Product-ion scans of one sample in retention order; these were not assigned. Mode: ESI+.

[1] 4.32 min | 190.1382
m/e       Abundance
===================
95.0573   0.07
97.9672   0.10
98.0939   0.05
101.0302  0.07
103.0536  0.27
105.0686  0.09
107.0463  0.05
107.0694  0.05
117.0447  0.05
118.0628  0.14
120.0411  0.05
120.0799  1.00
125.0694  0.05
128.0476  0.10
135.0424  0.17
137.0463  0.06
139.9781  0.05
144.0428  0.28
144.0799  0.06
144.1122  0.15
145.0571  0.07
146.0564  0.10
146.0759  0.06
148.0700  0.07
149.1050  0.06
161.0735  0.07
164.0381  0.05
167.0864  0.07

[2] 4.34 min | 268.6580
m/e       Abundance
===================
110.0696  0.36
112.0856  0.27
114.0906  0.49
116.0693  1.00
120.0807  0.69
125.0698  0.16
129.1011  0.54
130.0497  0.26
130.0863  0.29
132.0795  0.23
136.0749  0.37
136.1015  0.13
141.1016  0.17
143.1177  0.13
147.1130  0.18
153.1029  0.16
156.0767  0.16
159.0907  0.28
169.0983  0.26
204.0633  0.16
211.1448  0.29
212.1004  0.15
212.1430  0.12
221.0969  0.15
229.1571  0.13
233.1284  0.32
251.1460  0.16
256.1469  0.15

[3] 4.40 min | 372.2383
m/e       Abundance
===================
104.0513  0.03
112.0853  0.02
115.0856  0.02
116.0695  0.02
120.0796  0.01
126.1016  0.04
129.1013  0.03
159.0915  0.05
170.1170  0.01
188.0705  0.08
205.0974  0.04
226.1556  0.02
230.1646  0.03
239.1866  0.02
255.1351  0.01
256.2111  0.02
259.1297  0.02
261.1454  0.01
279.1976  0.34
279.6989  0.10
280.2006  0.02
284.2081  0.01
301.2329  0.01
309.1704  0.02
341.2173  0.01
342.7120  0.02
355.2114  0.02
372.2373  1.00

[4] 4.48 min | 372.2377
m/e       Abundance
===================
102.0533  0.01
112.0858  0.02
115.0856  0.02
116.0691  0.01
126.1017  0.04
129.1013  0.03
140.0806  0.01
147.1118  0.02
159.0916  0.07
167.0809  0.04
185.0917  0.02
188.0708  0.08
205.0966  0.03
223.1567  0.04
225.1705  0.02
233.0959  0.01
239.1502  0.01
242.1985  0.01
244.1667  0.05
256.1947  0.02
270.1927  0.02
279.1979  0.34
279.6996  0.09
280.1999  0.02
342.7134  0.02
355.2097  0.02
363.7231  0.01
372.2375  1.00

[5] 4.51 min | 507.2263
m/e       Abundance
===================
110.0700  0.02
116.0698  0.14
120.0794  0.06
129.1015  0.02
153.1014  0.02
156.1010  0.02
169.1334  0.02
171.1489  0.13
181.0971  0.07
197.1286  0.04
199.1438  0.20
213.1232  1.00
214.1262  0.10
217.1015  0.02
217.1338  0.02
227.1171  0.04
245.0950  0.05
245.1284  0.02
254.1285  0.02
255.1131  0.03
263.1392  0.04
283.1082  0.02
298.2130  0.03
312.1912  0.07
328.1658  0.06
392.1641  0.06
443.2285  0.04
507.2280  0.05

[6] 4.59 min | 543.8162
m/e       Abundance
===================
116.0699  0.10
126.0546  0.17
169.1339  0.16
183.1493  0.54
184.1515  0.08
197.1280  0.25
203.1027  0.13
211.1441  0.84
212.1470  0.13
213.1234  0.15
215.1392  0.08
229.1554  0.18
261.1229  0.12
308.1962  0.14
312.1921  0.10
314.1720  0.08
330.2031  0.33
343.1979  0.09
344.1623  0.14
376.1877  0.16
421.2806  0.11
427.2549  1.00
428.2576  0.25
447.2242  0.24
524.3105  0.13
540.3381  0.99
541.3420  0.36
542.3160  0.29

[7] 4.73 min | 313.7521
m/e       Abundance
===================
100.0745  0.02
114.0902  1.00
115.0934  0.06
142.0856  0.97
143.0890  0.08
150.1288  0.06
171.1492  0.06
185.1649  0.20
186.1678  0.02
188.1757  0.28
189.1787  0.03
196.1329  0.09
213.1599  0.46
214.1631  0.06
220.1678  0.07
227.1753  0.05
241.1538  0.02
301.2599  0.09
302.2627  0.02
305.2392  0.02
313.7525  0.09

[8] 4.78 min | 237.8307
m/e       Abundance
===================
96.0786   0.07
97.0712   0.07
105.0681  1.00
107.0740  0.09
110.0581  0.10
111.0529  0.07
120.0803  0.74
121.0247  0.07
121.0864  0.11
122.0946  0.10
123.0953  0.11
125.1041  0.09
142.0626  0.07
144.0424  0.19
158.0842  0.11
165.0695  0.08
165.1021  0.08
166.0865  0.08
172.1095  0.08
175.1227  0.07
191.1536  0.12
192.0987  0.07
194.1178  0.14
215.1063  0.09
220.1429  0.08
221.1270  0.09
221.1563  0.07
235.1820  0.07

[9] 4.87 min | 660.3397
m/e       Abundance
===================
120.0796  0.05
126.0541  0.06
183.1492  0.08
200.1402  0.07
201.1431  0.04
211.1434  0.08
212.1463  0.06
213.1227  0.07
217.1333  0.21
228.1351  0.05
229.1539  0.07
245.1130  1.00
246.1152  0.10
268.1666  0.09
314.1696  0.09
415.2314  0.07
427.2543  0.20
428.2580  0.40
429.2595  0.33
430.2617  0.08
489.2332  0.20
490.2381  0.06
556.2742  0.16
557.2791  0.05
595.3198  0.08
657.3206  0.90
658.3241  0.38
660.3351  0.05

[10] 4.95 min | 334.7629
m/e       Abundance
===================
100.0742  0.04
114.0902  1.00
115.0935  0.06
128.0696  0.01
131.1282  0.05
142.0855  0.84
143.0889  0.07
185.1647  0.40
186.1679  0.04
188.1755  0.03
196.1338  0.02
213.1605  0.45
214.1640  0.06
227.1755  0.02
229.1881  0.01
230.1974  0.16
231.2003  0.02
240.1817  0.02
241.1550  0.01
294.2290  0.01
301.2596  0.01
326.2451  0.40
327.2485  0.07
334.7626  0.13

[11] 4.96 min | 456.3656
m/e       Abundance
===================
98.0588   0.16
99.0613   0.01
114.0903  0.02
120.0800  0.02
126.0542  0.14
141.1382  0.03
142.0847  0.02
166.0858  0.03
167.1179  0.02
169.1334  0.59
170.1368  0.05
195.1125  0.05
197.1283  0.54
198.1315  0.05
213.1230  0.01
215.1379  0.01
217.1336  0.02
229.1540  0.01
263.1389  0.95
264.1420  0.12
294.1808  0.02
360.1915  1.00
361.1948  0.18
456.3654  0.02

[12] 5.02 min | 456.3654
m/e       Abundance
===================
98.0587   0.16
114.0892  0.01
116.0703  0.03
120.0796  0.03
126.0542  0.19
129.1014  0.02
130.0493  0.01
136.0749  0.01
141.1384  0.03
166.0862  0.03
167.1180  0.03
169.1336  0.65
170.1371  0.05
195.1133  0.06
196.1158  0.01
197.1285  0.55
198.1312  0.05
201.1234  0.01
213.1230  0.03
217.1332  0.01
229.1547  0.07
245.1285  0.01
263.1388  1.00
264.1422  0.12
294.1823  0.01
360.1919  1.00
361.1945  0.19
362.1968  0.02

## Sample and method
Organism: Photorhabdus or Xenorhabdus
Mass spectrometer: impact
Preparation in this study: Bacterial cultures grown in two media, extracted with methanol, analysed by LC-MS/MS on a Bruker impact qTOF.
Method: Bruker impact qTOF LC-MS/MS
Material: bacterial culture extract
Extract: methanol
Data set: PhotoXeno Thai screen
MassIVE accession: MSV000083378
